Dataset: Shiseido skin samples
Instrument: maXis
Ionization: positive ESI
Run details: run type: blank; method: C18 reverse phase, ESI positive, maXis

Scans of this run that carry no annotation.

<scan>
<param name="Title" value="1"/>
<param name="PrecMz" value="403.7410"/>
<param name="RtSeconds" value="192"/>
<mz_array>133.0835 149.1351 210.1129 227.1022 232.9348 284.8943 310.8860 338.3677 342.1955 359.2444</mz_array>
<intensity_array>100 53 51 70 55 52 67 69 70 67</intensity_array>
</scan>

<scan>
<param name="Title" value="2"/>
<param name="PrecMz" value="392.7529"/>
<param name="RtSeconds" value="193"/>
<mz_array>89.0583 113.0619 133.0840 177.1132 187.9078 233.0717 243.1517 295.1972 345.2277 379.1244</mz_array>
<intensity_array>65 37 100 53 33 32 41 36 34 33</intensity_array>
</scan>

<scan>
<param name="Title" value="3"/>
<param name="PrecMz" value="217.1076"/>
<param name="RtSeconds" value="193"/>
<mz_array>90.9745 95.0859 174.9707 178.0426 194.0533 199.0026 215.0849 217.1049</mz_array>
<intensity_array>7 7 12 7 5 8 6 100</intensity_array>
</scan>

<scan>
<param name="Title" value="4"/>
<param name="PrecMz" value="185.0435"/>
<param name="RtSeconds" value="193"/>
<mz_array>113.9801 130.0585 165.1198 165.9971 173.9730 178.9793 179.1085 185.0420</mz_array>
<intensity_array>19 19 15 19 34 16 44 100</intensity_array>
</scan>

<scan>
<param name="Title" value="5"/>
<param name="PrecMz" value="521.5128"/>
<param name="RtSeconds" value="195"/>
<mz_array>95.0074 151.0478 337.1055 361.7940 387.8117 442.4883 449.8190 498.5027 507.5028 507.9966</mz_array>
<intensity_array>26 26 25 27 22 22 29 100 55 53</intensity_array>
</scan>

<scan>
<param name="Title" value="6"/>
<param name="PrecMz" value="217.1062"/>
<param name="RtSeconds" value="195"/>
<mz_array>157.0454 200.1454 215.0854 217.1074</mz_array>
<intensity_array>21 10 16 100</intensity_array>
</scan>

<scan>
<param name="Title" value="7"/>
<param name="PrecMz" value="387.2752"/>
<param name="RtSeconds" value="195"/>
<mz_array>203.1176 205.1311 205.1589 283.8684 288.8901 316.8512 341.2310 368.8796 370.8867 375.8931</mz_array>
<intensity_array>9 100 13 10 9 11 9 10 12 9</intensity_array>
</scan>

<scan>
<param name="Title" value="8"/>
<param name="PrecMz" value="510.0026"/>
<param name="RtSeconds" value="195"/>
<mz_array>134.9984 308.8506 358.9319 367.4004 387.4510 411.9488 453.9598 498.4927 499.0004 507.5012</mz_array>
<intensity_array>38 27 26 23 31 30 25 35 39 100</intensity_array>
</scan>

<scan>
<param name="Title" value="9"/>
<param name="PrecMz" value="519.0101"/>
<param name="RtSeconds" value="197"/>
<mz_array>165.1120 236.9550 395.4797 478.8350 480.2640 498.4970 500.0267 500.6588 507.4990 510.9983</mz_array>
<intensity_array>27 21 60 27 20 100 43 28 66 20</intensity_array>
</scan>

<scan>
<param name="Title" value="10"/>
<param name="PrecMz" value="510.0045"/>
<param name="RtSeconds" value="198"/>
<mz_array>296.8572 311.8866 329.8391 350.8631 351.3511 436.2104 460.5136 483.9063 498.5043 507.4933</mz_array>
<intensity_array>38 23 18 35 18 19 31 22 66 100</intensity_array>
</scan>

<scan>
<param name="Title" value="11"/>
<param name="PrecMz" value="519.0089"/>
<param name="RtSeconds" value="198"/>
<mz_array>247.9362 362.8972 421.8220 480.4923 489.8867 498.4904 498.9970 507.5022 508.0004 516.5023</mz_array>
<intensity_array>25 28 25 24 23 51 29 100 47 32</intensity_array>
</scan>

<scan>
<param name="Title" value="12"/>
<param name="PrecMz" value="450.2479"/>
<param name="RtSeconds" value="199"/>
<mz_array>166.0915 188.1040 380.9712 430.8589 433.0070 439.2541 447.2398 447.7334 447.8493 450.2421</mz_array>
<intensity_array>11 11 14 9 9 11 23 28 10 100</intensity_array>
</scan>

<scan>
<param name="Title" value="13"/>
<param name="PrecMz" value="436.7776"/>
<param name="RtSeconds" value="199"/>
<mz_array>89.0692 177.1115 177.1623 291.9061 345.8900 363.1672 382.8595 410.4521 410.8428 419.2143</mz_array>
<intensity_array>38 100 35 50 28 41 54 38 54 38</intensity_array>
</scan>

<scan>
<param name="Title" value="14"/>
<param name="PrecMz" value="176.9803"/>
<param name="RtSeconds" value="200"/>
<mz_array>101.0643 140.9607 159.9682 160.0797 176.9779</mz_array>
<intensity_array>27 22 17 22 100</intensity_array>
</scan>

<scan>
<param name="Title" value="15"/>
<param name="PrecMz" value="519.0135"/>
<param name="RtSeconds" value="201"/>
<mz_array>310.9157 327.8739 337.1019 376.4055 406.3582 416.8511 448.1397 498.4942 507.4959 510.5094</mz_array>
<intensity_array>17 17 15 16 15 12 18 61 100 13</intensity_array>
</scan>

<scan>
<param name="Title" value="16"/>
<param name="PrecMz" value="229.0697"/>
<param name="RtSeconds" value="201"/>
<mz_array>97.9924 199.0613 211.9199 216.1239 229.0694</mz_array>
<intensity_array>20 10 8 8 100</intensity_array>
</scan>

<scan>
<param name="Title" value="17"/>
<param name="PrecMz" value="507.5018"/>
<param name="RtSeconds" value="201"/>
<mz_array>195.0620 213.0793 265.0278 331.8790 339.9366 409.8717 448.3306 463.8303 498.4928 507.4984</mz_array>
<intensity_array>20 22 18 20 19 17 20 20 27 100</intensity_array>
</scan>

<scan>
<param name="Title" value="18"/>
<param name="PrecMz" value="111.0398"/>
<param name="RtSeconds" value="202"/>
<mz_array>79.0188 87.0901 88.0244 97.0284 97.0744 100.0353</mz_array>
<intensity_array>100 42 46 77 6 99</intensity_array>
</scan>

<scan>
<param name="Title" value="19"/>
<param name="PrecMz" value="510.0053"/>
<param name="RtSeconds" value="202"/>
<mz_array>96.0158 135.0425 283.9712 337.9352 341.7737 342.9247 451.5129 475.7750 498.4975 507.4985</mz_array>
<intensity_array>30 22 27 26 28 25 26 27 37 100</intensity_array>
</scan>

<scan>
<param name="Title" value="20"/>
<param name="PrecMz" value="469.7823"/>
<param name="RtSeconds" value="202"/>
<mz_array>133.0854 161.1006 239.9973 328.1566 350.8756 359.0668 372.2402 376.7307 422.8430 468.0548</mz_array>
<intensity_array>68 92 76 84 69 62 76 100 73 68</intensity_array>
</scan>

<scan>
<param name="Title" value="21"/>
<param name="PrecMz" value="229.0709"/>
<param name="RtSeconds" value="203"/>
<mz_array>168.9253 212.0090 229.0676</mz_array>
<intensity_array>23 15 100</intensity_array>
</scan>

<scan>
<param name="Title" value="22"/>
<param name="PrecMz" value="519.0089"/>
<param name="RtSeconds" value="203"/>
<mz_array>404.4811 442.4818 460.1277 489.4874 491.2551 498.4994 499.0028 507.5092 508.4969 517.3033</mz_array>
<intensity_array>35 42 54 36 35 100 45 55 85 39</intensity_array>
</scan>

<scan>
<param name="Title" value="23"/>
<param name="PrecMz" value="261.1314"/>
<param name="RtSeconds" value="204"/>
<mz_array>194.9129 218.8990 221.8994 235.0350 237.0520 240.9438 243.9113 245.0178 261.1342</mz_array>
<intensity_array>7 9 7 4 6 8 7 7 100</intensity_array>
</scan>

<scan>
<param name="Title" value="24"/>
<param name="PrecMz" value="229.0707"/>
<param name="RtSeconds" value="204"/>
<mz_array>99.9896 169.1255 229.0677</mz_array>
<intensity_array>13 25 100</intensity_array>
</scan>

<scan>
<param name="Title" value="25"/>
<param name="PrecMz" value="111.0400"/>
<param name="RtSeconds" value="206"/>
<mz_array>79.0202 88.0198 92.9410 97.0275 106.9686</mz_array>
<intensity_array>64 56 100 26 17</intensity_array>
</scan>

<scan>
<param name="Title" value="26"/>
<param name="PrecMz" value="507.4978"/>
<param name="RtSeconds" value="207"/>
<mz_array>95.0089 237.0276 245.9410 321.9315 406.2876 410.8384 451.9901 454.9434 498.5013 507.5013</mz_array>
<intensity_array>31 20 19 14 21 23 25 17 66 100</intensity_array>
</scan>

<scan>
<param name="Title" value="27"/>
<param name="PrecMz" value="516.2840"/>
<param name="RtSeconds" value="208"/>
<mz_array>166.0891 177.1115 391.9461 397.1919 426.9358 469.8081 496.4713 498.4997 507.5070 516.2853</mz_array>
<intensity_array>22 44 22 25 32 22 23 22 34 100</intensity_array>
</scan>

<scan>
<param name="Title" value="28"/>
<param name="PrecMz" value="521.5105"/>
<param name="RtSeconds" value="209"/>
<mz_array>342.9818 364.9339 434.8781 451.4877 498.4973 498.9984 499.4818 507.4969 508.0034 513.7893</mz_array>
<intensity_array>26 27 28 37 53 27 31 100 54 26</intensity_array>
</scan>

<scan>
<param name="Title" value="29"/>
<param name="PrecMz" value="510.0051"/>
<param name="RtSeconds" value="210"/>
<mz_array>231.8961 321.9339 339.8968 381.6900 440.8080 473.9490 480.4763 498.4987 499.4711 507.4966</mz_array>
<intensity_array>16 28 20 16 20 23 16 37 20 100</intensity_array>
</scan>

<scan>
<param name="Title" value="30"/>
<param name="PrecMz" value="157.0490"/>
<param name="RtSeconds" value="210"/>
<mz_array>84.9553 102.9727 116.9676 124.0371 130.0603 157.0490</mz_array>
<intensity_array>11 11 13 18 5 100</intensity_array>
</scan>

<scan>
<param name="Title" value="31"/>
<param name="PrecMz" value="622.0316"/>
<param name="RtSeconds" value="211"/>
<mz_array>288.9261 374.8276 393.9827 516.2460 527.7595 528.2844 545.4498 557.9785 597.4619 622.0329</mz_array>
<intensity_array>10 12 11 11 10 10 17 13 11 100</intensity_array>
</scan>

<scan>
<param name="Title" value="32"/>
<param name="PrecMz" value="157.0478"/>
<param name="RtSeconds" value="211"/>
<mz_array>84.9585 98.9552 134.9422 138.0884 157.0473</mz_array>
<intensity_array>17 11 9 5 100</intensity_array>
</scan>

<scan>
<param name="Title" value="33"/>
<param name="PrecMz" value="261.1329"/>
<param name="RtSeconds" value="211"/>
<mz_array>157.9222 165.9999 207.0671 242.9450 261.1351</mz_array>
<intensity_array>3 8 16 12 100</intensity_array>
</scan>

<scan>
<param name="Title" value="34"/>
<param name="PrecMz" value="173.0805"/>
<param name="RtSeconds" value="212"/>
<mz_array>124.9765 126.9052 130.0368 137.0932 142.9831 152.9837 153.0647 155.0202 156.9685 173.0804</mz_array>
<intensity_array>36 9 18 19 22 6 29 17 28 100</intensity_array>
</scan>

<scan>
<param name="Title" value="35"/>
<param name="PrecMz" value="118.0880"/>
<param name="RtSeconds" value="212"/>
<mz_array>87.0148 100.0216 113.0234 118.0887</mz_array>
<intensity_array>14 13 14 100</intensity_array>
</scan>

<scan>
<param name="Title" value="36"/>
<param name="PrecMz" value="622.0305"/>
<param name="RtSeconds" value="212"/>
<mz_array>381.3210 406.3587 467.8148 467.8448 540.0164 543.8624 555.8029 597.0123 620.4323 622.0349</mz_array>
<intensity_array>13 18 15 19 15 19 17 13 13 100</intensity_array>
</scan>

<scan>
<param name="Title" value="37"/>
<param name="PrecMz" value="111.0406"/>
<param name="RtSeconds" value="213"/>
<mz_array>79.0189 88.0219 88.0797 99.0147 100.0345 104.8848</mz_array>
<intensity_array>27 100 17 37 37 9</intensity_array>
</scan>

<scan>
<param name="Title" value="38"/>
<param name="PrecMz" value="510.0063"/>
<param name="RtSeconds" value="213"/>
<mz_array>312.8720 369.1838 381.8745 395.4738 410.3388 480.4755 488.8244 490.5205 507.4976 507.9955</mz_array>
<intensity_array>13 22 19 15 16 27 30 15 100 32</intensity_array>
</scan>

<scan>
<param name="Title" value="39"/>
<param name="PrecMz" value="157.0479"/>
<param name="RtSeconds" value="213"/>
<mz_array>115.9710 142.9820 157.0481</mz_array>
<intensity_array>14 4 100</intensity_array>
</scan>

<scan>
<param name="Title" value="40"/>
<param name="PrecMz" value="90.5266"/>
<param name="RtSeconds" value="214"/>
<mz_array>79.0169 88.0243</mz_array>
<intensity_array>100 38</intensity_array>
</scan>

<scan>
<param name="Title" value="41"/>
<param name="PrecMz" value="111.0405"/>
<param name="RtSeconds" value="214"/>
<mz_array>74.9758 97.0293 102.9871</mz_array>
<intensity_array>100 66 7</intensity_array>
</scan>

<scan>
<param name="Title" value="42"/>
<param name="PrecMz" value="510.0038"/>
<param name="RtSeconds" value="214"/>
<mz_array>334.8744 335.8668 414.0150 441.7399 448.9883 454.9372 498.4944 505.5410 507.2460 507.4996</mz_array>
<intensity_array>10 10 13 10 11 10 26 12 10 100</intensity_array>
</scan>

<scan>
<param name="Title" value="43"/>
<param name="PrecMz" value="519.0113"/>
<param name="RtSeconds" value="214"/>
<mz_array>339.1145 373.9092 395.4790 426.3257 471.7626 498.4944 499.1297 507.5041 508.0091 516.5140</mz_array>
<intensity_array>21 21 53 26 25 57 23 100 21 34</intensity_array>
</scan>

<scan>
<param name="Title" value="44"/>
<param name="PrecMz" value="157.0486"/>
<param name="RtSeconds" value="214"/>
<mz_array>84.9665 102.9717 113.0374 120.9813 133.9810 139.0752 143.9838 157.0470</mz_array>
<intensity_array>5 16 27 14 29 15 13 100</intensity_array>
</scan>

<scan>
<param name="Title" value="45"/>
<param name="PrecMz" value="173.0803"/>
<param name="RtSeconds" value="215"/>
<mz_array>100.9920 106.9634 118.9436 144.8477 148.0465 154.9881 166.9844 168.9527 173.0787</mz_array>
<intensity_array>15 14 4 5 20 17 13 12 100</intensity_array>
</scan>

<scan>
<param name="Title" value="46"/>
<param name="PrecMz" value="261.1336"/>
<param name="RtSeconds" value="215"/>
<mz_array>219.0750 223.7978 234.9557 243.0844 245.0446 261.1372</mz_array>
<intensity_array>19 9 14 17 5 100</intensity_array>
</scan>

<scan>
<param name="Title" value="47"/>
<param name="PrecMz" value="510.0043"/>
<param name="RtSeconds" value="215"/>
<mz_array>316.8524 325.0298 407.8603 442.4821 468.8092 487.9460 498.4983 507.4997 507.7584 507.9945</mz_array>
<intensity_array>29 22 18 20 18 18 53 100 20 45</intensity_array>
</scan>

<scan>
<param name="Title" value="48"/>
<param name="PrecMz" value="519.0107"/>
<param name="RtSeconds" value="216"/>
<mz_array>232.8767 250.8299 266.8780 406.2853 485.2454 493.4776 498.5048 499.4963 507.4949 510.0209</mz_array>
<intensity_array>26 24 33 29 23 27 35 29 100 30</intensity_array>
</scan>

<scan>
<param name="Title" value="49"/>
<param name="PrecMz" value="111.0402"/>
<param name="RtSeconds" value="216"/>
<mz_array>79.0199 98.5083 99.5308 107.5194 109.5319</mz_array>
<intensity_array>44 11 100 31 37</intensity_array>
</scan>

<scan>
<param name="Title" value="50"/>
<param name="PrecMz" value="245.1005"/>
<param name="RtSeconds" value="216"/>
<mz_array>150.0967 163.0567 168.9046 177.9076 186.0707 243.2872 245.1004</mz_array>
<intensity_array>13 5 9 24 14 15 100</intensity_array>
</scan>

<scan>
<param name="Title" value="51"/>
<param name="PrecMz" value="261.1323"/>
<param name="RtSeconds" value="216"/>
<mz_array>172.9983 176.0036 191.0229 197.0818 228.1114 238.9158 243.9495 261.1308</mz_array>
<intensity_array>8 7 5 8 10 9 6 100</intensity_array>
</scan>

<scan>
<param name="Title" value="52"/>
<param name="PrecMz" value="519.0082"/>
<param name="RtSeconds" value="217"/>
<mz_array>397.8876 407.0463 447.2382 466.8252 468.2397 474.7959 493.1574 498.0334 501.8025 507.4967</mz_array>
<intensity_array>24 33 27 33 39 24 41 27 27 100</intensity_array>
</scan>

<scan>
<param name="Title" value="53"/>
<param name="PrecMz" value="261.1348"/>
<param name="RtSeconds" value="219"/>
<mz_array>206.9275 212.9103 219.0176 239.2384 243.1020 249.9122 259.1499 261.1310</mz_array>
<intensity_array>13 7 3 8 6 13 6 100</intensity_array>
</scan>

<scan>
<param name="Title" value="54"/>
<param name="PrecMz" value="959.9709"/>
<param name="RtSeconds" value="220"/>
<mz_array>442.4892 523.3087 563.2335 637.0059 706.3721 757.8467 796.6375 878.2208 902.9821 959.9652</mz_array>
<intensity_array>14 14 18 26 13 13 14 12 12 100</intensity_array>
</scan>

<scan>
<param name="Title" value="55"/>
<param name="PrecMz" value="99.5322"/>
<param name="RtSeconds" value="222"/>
<mz_array>79.0120 83.0123 88.0237 97.0274</mz_array>
<intensity_array>26 23 100 37</intensity_array>
</scan>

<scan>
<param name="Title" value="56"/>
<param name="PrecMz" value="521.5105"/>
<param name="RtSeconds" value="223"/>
<mz_array>320.9756 348.8642 349.9994 381.8099 443.9225 451.4900 498.4890 504.8053 507.5064 507.9938</mz_array>
<intensity_array>18 16 16 15 20 17 31 20 100 21</intensity_array>
</scan>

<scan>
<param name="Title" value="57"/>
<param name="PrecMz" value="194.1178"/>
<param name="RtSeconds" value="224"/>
<mz_array>95.0855 158.9673 163.0385 170.9840 174.9724 175.9723 176.9310 176.9791 177.0035 194.1207</mz_array>
<intensity_array>23 15 32 20 35 25 19 85 27 100</intensity_array>
</scan>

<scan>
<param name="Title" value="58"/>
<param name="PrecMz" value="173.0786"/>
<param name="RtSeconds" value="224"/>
<mz_array>97.0177 133.9778 135.0068 148.0491 154.1303 154.8181 154.9575 157.0195 169.9482 173.0781</mz_array>
<intensity_array>6 14 10 6 10 6 13 9 7 100</intensity_array>
</scan>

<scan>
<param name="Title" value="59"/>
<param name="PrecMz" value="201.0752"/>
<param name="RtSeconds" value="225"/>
<mz_array>138.9953 162.0525 184.9691 194.9980 201.0741</mz_array>
<intensity_array>8 6 7 11 100</intensity_array>
</scan>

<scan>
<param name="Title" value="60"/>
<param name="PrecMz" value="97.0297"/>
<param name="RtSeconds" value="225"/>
<mz_array>78.9991</mz_array>
<intensity_array>100</intensity_array>
</scan>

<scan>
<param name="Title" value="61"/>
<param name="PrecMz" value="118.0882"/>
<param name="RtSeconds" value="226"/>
<mz_array>100.9971 118.0863</mz_array>
<intensity_array>3 100</intensity_array>
</scan>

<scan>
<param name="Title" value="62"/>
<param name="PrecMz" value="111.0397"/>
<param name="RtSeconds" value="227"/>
<mz_array>88.0688 91.0262 92.9423 105.0161</mz_array>
<intensity_array>38 94 100 70</intensity_array>
</scan>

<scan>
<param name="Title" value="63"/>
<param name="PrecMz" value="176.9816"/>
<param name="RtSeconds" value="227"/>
<mz_array>124.9983 142.9844 158.9742</mz_array>
<intensity_array>26 100 39</intensity_array>
</scan>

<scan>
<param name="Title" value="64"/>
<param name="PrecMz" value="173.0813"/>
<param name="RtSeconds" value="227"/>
<mz_array>156.9642 156.9807 167.9506 173.0784</mz_array>
<intensity_array>13 7 8 100</intensity_array>
</scan>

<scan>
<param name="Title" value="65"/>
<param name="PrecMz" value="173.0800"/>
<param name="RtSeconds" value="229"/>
<mz_array>142.9841 156.9741 166.0760 167.9585 173.0771</mz_array>
<intensity_array>32 27 17 13 100</intensity_array>
</scan>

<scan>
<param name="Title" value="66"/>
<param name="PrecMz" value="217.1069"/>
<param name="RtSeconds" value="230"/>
<mz_array>84.9624 147.0246 157.0423 193.9336 198.9596 217.1064</mz_array>
<intensity_array>13 9 11 10 10 100</intensity_array>
</scan>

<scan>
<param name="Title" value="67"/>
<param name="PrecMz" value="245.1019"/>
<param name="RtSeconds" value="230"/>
<mz_array>221.9179 229.2151 243.1244 245.1006</mz_array>
<intensity_array>2 9 9 100</intensity_array>
</scan>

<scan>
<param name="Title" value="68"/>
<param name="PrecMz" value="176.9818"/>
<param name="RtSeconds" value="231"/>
<mz_array>95.0371 111.9676 115.9628 151.0480 158.9716 170.9902 173.0111 176.9782</mz_array>
<intensity_array>7 10 10 44 100 11 20 42</intensity_array>
</scan>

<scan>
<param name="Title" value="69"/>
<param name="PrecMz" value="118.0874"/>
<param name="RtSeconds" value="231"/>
<mz_array>106.4987 118.0868</mz_array>
<intensity_array>16 100</intensity_array>
</scan>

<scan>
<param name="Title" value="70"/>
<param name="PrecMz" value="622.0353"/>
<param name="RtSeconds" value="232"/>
<mz_array>287.9479 311.9594 331.4033 402.8335 419.8422 428.8625 451.0587 519.7817 540.0013 622.0274</mz_array>
<intensity_array>11 12 12 10 11 11 10 10 12 100</intensity_array>
</scan>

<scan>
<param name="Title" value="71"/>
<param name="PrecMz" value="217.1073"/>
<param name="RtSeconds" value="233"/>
<mz_array>157.0849 174.9577 217.1053</mz_array>
<intensity_array>16 8 100</intensity_array>
</scan>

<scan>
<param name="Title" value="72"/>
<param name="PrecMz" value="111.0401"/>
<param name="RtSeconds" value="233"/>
<mz_array>87.0034 90.5259 96.4222 98.5099 99.5323 109.5132</mz_array>
<intensity_array>19 73 5 32 100 30</intensity_array>
</scan>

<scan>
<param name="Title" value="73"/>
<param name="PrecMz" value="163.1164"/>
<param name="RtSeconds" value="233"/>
<mz_array>79.0198 127.0910 140.0835 146.9496 149.0655 163.1163</mz_array>
<intensity_array>16 47 60 6 37 100</intensity_array>
</scan>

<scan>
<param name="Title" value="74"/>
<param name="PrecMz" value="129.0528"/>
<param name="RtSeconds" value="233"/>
<mz_array>125.5534 129.0527</mz_array>
<intensity_array>100 86</intensity_array>
</scan>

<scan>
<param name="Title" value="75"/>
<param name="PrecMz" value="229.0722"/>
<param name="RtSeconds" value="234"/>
<mz_array>96.9964 211.9350 211.9898 229.0721</mz_array>
<intensity_array>13 5 11 100</intensity_array>
</scan>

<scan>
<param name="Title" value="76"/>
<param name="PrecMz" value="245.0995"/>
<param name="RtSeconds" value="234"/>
<mz_array>84.9623 201.8933 207.0454 243.1313 245.1005</mz_array>
<intensity_array>18 32 15 25 100</intensity_array>
</scan>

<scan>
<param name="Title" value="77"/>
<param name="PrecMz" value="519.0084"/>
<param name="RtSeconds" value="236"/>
<mz_array>136.0515 379.8187 386.8441 480.4702 498.4957 499.0029 501.1005 507.4935 507.9963 511.0080</mz_array>
<intensity_array>17 19 20 19 33 25 19 100 17 16</intensity_array>
</scan>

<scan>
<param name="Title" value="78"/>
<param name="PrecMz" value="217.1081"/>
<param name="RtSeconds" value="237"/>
<mz_array>145.0267 194.1026 198.9647 217.1052</mz_array>
<intensity_array>10 13 13 100</intensity_array>
</scan>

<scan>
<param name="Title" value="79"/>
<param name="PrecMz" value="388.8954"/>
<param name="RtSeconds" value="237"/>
<mz_array>160.9914 239.0967 249.0133 287.1605 296.8507 310.9017 314.8224 315.8586 352.8691 388.8941</mz_array>
<intensity_array>24 31 24 31 30 30 33 22 24 100</intensity_array>
</scan>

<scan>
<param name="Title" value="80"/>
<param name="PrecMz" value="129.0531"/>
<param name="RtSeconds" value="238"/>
<mz_array>102.3358 129.0551</mz_array>
<intensity_array>19 100</intensity_array>
</scan>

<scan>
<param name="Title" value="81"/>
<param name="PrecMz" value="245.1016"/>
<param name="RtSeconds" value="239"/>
<mz_array>173.0068 199.1161 203.0291 205.1349 245.1002</mz_array>
<intensity_array>15 15 14 11 100</intensity_array>
</scan>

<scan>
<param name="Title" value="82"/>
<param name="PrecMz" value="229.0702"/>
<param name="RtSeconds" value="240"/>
<mz_array>206.0239 229.0735</mz_array>
<intensity_array>21 100</intensity_array>
</scan>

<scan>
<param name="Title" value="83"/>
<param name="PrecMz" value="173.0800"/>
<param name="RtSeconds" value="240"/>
<mz_array>106.0319 116.9371 138.9475 163.9638 167.9540 173.0782</mz_array>
<intensity_array>19 18 13 20 13 100</intensity_array>
</scan>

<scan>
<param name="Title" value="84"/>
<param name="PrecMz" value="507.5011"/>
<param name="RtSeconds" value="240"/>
<mz_array>203.0430 321.0030 325.3572 334.8437 338.8982 370.3399 424.8275 433.9662 480.8155 507.4998</mz_array>
<intensity_array>20 17 20 18 17 19 18 18 18 100</intensity_array>
</scan>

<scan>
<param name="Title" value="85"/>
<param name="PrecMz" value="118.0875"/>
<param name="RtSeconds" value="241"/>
<mz_array>118.0870</mz_array>
<intensity_array>100</intensity_array>
</scan>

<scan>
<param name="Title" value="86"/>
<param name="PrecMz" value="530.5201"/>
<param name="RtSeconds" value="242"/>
<mz_array>177.9880 387.1040 418.3449 466.8293 494.0302 498.4943 507.5069 519.5016 520.0167 528.2362</mz_array>
<intensity_array>37 41 35 40 40 100 65 45 34 57</intensity_array>
</scan>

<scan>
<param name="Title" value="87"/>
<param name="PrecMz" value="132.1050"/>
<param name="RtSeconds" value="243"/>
<mz_array>76.0256 86.0966 113.9641 132.1014</mz_array>
<intensity_array>31 100 18 93</intensity_array>
</scan>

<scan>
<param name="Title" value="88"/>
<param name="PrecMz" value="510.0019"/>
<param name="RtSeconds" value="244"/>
<mz_array>308.2878 376.9799 391.9260 417.7376 458.8309 463.8123 483.3315 489.8256 498.6017 507.4995</mz_array>
<intensity_array>19 16 14 16 13 16 14 15 16 100</intensity_array>
</scan>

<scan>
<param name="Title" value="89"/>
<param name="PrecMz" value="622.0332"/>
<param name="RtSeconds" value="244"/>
<mz_array>227.9300 290.9229 302.8598 342.8499 386.9070 430.3439 473.8124 493.7866 601.7903 622.0275</mz_array>
<intensity_array>12 11 13 11 13 11 13 11 13 100</intensity_array>
</scan>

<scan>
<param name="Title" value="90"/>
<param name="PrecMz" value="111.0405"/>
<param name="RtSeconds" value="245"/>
<mz_array>78.9837 79.0443 88.0245 92.9401 97.0301 99.0148 100.0318</mz_array>
<intensity_array>79 17 36 48 38 86 100</intensity_array>
</scan>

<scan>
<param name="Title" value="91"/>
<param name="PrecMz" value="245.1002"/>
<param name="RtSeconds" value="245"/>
<mz_array>194.9204 208.0307 209.9254 226.1804 226.9288 226.9643 227.1793 245.0979</mz_array>
<intensity_array>12 3 11 26 2 2 2 100</intensity_array>
</scan>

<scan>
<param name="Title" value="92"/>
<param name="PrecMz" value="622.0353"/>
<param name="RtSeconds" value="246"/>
<mz_array>361.8870 368.8811 390.8467 438.8447 458.8120 477.0058 507.7719 532.7963 541.1927 622.0369</mz_array>
<intensity_array>14 12 20 12 12 13 11 12 11 100</intensity_array>
</scan>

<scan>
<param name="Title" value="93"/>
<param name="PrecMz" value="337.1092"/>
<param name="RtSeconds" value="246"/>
<mz_array>101.0597 252.8540 275.8624 277.2124 306.9688 308.9103 318.9432 335.2207 337.1106</mz_array>
<intensity_array>24 29 15 24 40 20 25 15 100</intensity_array>
</scan>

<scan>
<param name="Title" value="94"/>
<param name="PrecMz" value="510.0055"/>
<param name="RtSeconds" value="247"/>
<mz_array>239.0901 272.9937 317.8789 369.8141 423.3304 432.6531 498.4917 499.0106 507.2815 507.5033</mz_array>
<intensity_array>23 29 27 32 25 30 71 25 23 100</intensity_array>
</scan>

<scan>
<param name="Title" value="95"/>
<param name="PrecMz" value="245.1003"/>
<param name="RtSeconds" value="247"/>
<mz_array>149.1269 184.9456 209.9268 226.9450 227.0048 227.0411 233.9420 234.9703</mz_array>
<intensity_array>65 85 54 26 20 15 60 100</intensity_array>
</scan>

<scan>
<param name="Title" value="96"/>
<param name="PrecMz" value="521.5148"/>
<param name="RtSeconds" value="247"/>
<mz_array>95.0098 333.3088 367.8484 378.8007 454.2931 498.4893 507.4962 507.9991 511.0363 516.4979</mz_array>
<intensity_array>43 19 18 27 18 100 89 22 19 19</intensity_array>
</scan>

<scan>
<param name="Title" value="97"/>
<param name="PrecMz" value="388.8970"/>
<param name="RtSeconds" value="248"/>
<mz_array>254.8673 261.9159 280.9448 320.8864 330.3874 335.3340 352.8687 359.9997 370.8806 388.8939</mz_array>
<intensity_array>29 25 31 37 25 25 41 28 38 100</intensity_array>
</scan>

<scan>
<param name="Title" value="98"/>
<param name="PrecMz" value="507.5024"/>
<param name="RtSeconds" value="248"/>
<mz_array>275.1106 302.9422 384.8567 443.0104 498.4937 498.9959 499.5015 503.3096 503.8099 507.4966</mz_array>
<intensity_array>18 17 17 15 90 31 16 18 27 100</intensity_array>
</scan>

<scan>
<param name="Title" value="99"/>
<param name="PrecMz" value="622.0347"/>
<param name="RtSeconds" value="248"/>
<mz_array>99.0493 320.8929 418.0009 425.7820 447.8467 450.8098 470.8468 516.7785 567.5432 622.0292</mz_array>
<intensity_array>13 10 13 11 10 11 11 11 15 100</intensity_array>
</scan>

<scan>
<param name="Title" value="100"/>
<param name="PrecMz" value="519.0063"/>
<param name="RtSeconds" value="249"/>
<mz_array>245.9422 329.8857 404.4858 434.8624 442.8150 498.4847 500.9841 507.5030 508.5063 519.0085</mz_array>
<intensity_array>26 31 28 27 31 89 23 100 45 34</intensity_array>
</scan>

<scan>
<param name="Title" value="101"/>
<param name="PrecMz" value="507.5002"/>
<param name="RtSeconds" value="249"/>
<mz_array>171.9741 312.2877 319.9283 344.2835 346.8898 395.4854 429.4676 498.4929 499.5025 507.5004</mz_array>
<intensity_array>25 25 29 25 34 25 28 100 25 98</intensity_array>
</scan>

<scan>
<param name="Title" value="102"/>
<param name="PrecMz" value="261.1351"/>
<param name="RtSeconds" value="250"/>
<mz_array>157.1189 261.1339</mz_array>
<intensity_array>5 100</intensity_array>
</scan>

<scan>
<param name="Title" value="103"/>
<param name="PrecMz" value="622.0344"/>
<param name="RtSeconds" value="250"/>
<mz_array>133.1039 208.9616 336.9504 390.8267 393.9640 409.3734 435.7605 466.8971 583.5165 622.0273</mz_array>
<intensity_array>17 21 19 17 17 23 19 16 18 100</intensity_array>
</scan>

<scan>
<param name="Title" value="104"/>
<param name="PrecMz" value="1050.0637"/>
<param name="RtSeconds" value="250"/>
<mz_array>129.0527 129.0834 483.4313 621.3201 659.8231 675.6658 766.1686 817.5924 854.6740 939.5758</mz_array>
<intensity_array>100 12 10 17 9 13 10 9 15 10</intensity_array>
</scan>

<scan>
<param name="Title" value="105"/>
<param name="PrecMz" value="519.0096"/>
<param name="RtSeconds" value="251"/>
<mz_array>319.9354 361.0738 395.4843 403.8407 435.1879 498.5011 501.9162 507.4975 507.9936 517.0054</mz_array>
<intensity_array>18 13 13 15 14 44 14 100 21 20</intensity_array>
</scan>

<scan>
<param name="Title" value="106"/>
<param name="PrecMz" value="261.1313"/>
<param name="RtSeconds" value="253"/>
<mz_array>143.9790 181.0384 201.9242 225.9064 261.1319</mz_array>
<intensity_array>14 11 8 13 100</intensity_array>
</scan>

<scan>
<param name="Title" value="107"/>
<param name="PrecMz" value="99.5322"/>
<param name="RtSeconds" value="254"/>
<mz_array>88.0231 90.5257 99.5313</mz_array>
<intensity_array>36 85 100</intensity_array>
</scan>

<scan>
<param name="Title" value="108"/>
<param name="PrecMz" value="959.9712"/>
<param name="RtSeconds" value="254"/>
<mz_array>480.4714 585.4024 650.1760 733.6785 736.7441 785.7020 857.8166 890.8774 901.9496 922.0280</mz_array>
<intensity_array>53 100 74 62 99 53 58 69 82 58</intensity_array>
</scan>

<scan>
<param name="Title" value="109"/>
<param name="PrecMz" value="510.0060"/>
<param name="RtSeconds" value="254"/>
<mz_array>320.9191 339.9778 367.9596 404.4893 451.4928 498.4916 498.9978 507.4985 507.8267 508.4989</mz_array>
<intensity_array>17 17 21 17 61 100 34 94 17 40</intensity_array>
</scan>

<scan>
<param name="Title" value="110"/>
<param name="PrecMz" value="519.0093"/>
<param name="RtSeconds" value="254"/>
<mz_array>310.9155 315.8342 321.9286 366.9689 452.8860 463.9642 467.9418 498.4950 507.4979 510.9926</mz_array>
<intensity_array>19 21 16 19 19 16 20 29 100 18</intensity_array>
</scan>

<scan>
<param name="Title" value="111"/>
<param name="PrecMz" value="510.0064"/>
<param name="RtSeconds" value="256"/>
<mz_array>254.8800 263.8921 360.3718 404.4879 498.4840 498.5688 499.4995 507.4995 507.5696 508.0020</mz_array>
<intensity_array>18 20 19 22 41 27 25 100 31 25</intensity_array>
</scan>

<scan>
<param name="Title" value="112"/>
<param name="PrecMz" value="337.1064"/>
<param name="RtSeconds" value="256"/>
<mz_array>182.8814 233.0277 239.2260 290.1292 308.9163 319.1558 330.0461 335.0041 335.1513 337.1040</mz_array>
<intensity_array>15 10 18 6 18 12 17 10 7 100</intensity_array>
</scan>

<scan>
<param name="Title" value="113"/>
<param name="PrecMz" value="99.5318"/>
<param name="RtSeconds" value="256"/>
<mz_array>79.0186 88.0256 97.0317</mz_array>
<intensity_array>100 68 60</intensity_array>
</scan>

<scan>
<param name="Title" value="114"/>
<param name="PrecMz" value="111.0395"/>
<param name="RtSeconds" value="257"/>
<mz_array>88.0232 96.0057 97.0264</mz_array>
<intensity_array>100 37 40</intensity_array>
</scan>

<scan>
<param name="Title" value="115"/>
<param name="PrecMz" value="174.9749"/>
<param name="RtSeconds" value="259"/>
<mz_array>114.0931 157.0519 157.8283 167.0728 174.9772</mz_array>
<intensity_array>16 5 7 18 100</intensity_array>
</scan>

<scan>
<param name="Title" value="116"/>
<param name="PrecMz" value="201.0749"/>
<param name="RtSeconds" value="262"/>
<mz_array>95.0833 99.0387 176.9810 194.9919 201.0725</mz_array>
<intensity_array>8 4 6 17 100</intensity_array>
</scan>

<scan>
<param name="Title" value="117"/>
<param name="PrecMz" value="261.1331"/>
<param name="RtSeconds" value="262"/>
<mz_array>206.9253 242.4358 251.4457 261.1318</mz_array>
<intensity_array>6 13 12 100</intensity_array>
</scan>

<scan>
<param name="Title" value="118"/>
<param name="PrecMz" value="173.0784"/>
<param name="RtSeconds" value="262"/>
<mz_array>124.9493 131.9295 156.0352 162.2010 173.0790</mz_array>
<intensity_array>19 30 11 10 100</intensity_array>
</scan>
